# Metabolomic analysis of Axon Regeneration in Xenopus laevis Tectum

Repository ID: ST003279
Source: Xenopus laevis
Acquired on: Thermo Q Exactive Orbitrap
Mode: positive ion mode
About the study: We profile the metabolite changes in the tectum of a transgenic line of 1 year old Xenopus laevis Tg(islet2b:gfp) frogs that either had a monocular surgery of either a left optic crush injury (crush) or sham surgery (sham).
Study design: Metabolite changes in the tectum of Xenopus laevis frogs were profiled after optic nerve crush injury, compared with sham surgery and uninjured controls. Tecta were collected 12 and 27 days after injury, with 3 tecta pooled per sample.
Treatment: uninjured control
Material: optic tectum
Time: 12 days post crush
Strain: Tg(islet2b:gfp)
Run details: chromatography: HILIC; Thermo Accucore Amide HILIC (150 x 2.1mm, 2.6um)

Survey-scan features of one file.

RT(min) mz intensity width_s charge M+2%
0.85 118.086 2.1e5 4 - -
0.85 155.144 2.0e5 4 - -
0.85 675.325 1.9e5 4 1 -
0.85 318.278 1.8e5 4 - -
0.85 95.061 1.8e5 4 - -
0.85 277.104 1.8e5 4 - -
0.85 228.268 1.7e5 4 - -
0.85 685.390 1.6e5 4 1 -
0.85 340.320 1.6e5 4 - -
0.85 314.304 1.6e5 4 - -
0.85 543.247 1.6e5 4 - -
0.85 125.107 1.6e5 4 - -
0.85 296.294 1.6e5 4 - -
0.85 509.286 1.6e5 4 - -
0.85 477.342 1.5e5 4 - -
0.85 326.377 1.5e5 4 - -
0.85 719.351 1.4e5 4 - -
0.85 483.247 1.4e5 4 1 34
0.85 312.289 1.4e5 4 - -
0.85 414.214 1.3e5 4 - -
0.85 153.138 1.3e5 4 - -
0.85 497.234 1.3e5 4 - -
0.85 273.166 1.3e5 4 - -
0.85 160.133 1.2e5 5 - -
0.85 141.138 1.2e5 4 - -
0.85 270.278 1.1e5 4 - -
0.85 348.325 1.1e5 4 - -
0.85 188.164 1.1e5 5 - -
0.85 242.283 1.1e5 4 - -
0.85 368.351 1.0e5 4 - -
0.85 729.416 9.8e4 4 - -
0.85 461.347 9.3e4 4 - -
0.85 541.260 9.2e4 4 - -
0.85 146.980 9.1e4 6 - -
0.85 129.138 8.7e4 5 - -
0.85 150.127 8.7e4 4 - -
0.85 366.291 8.5e4 4 - -
0.85 763.377 8.4e4 5 - -
0.85 480.361 8.3e4 4 - -
0.85 193.181 8.1e4 5 - -
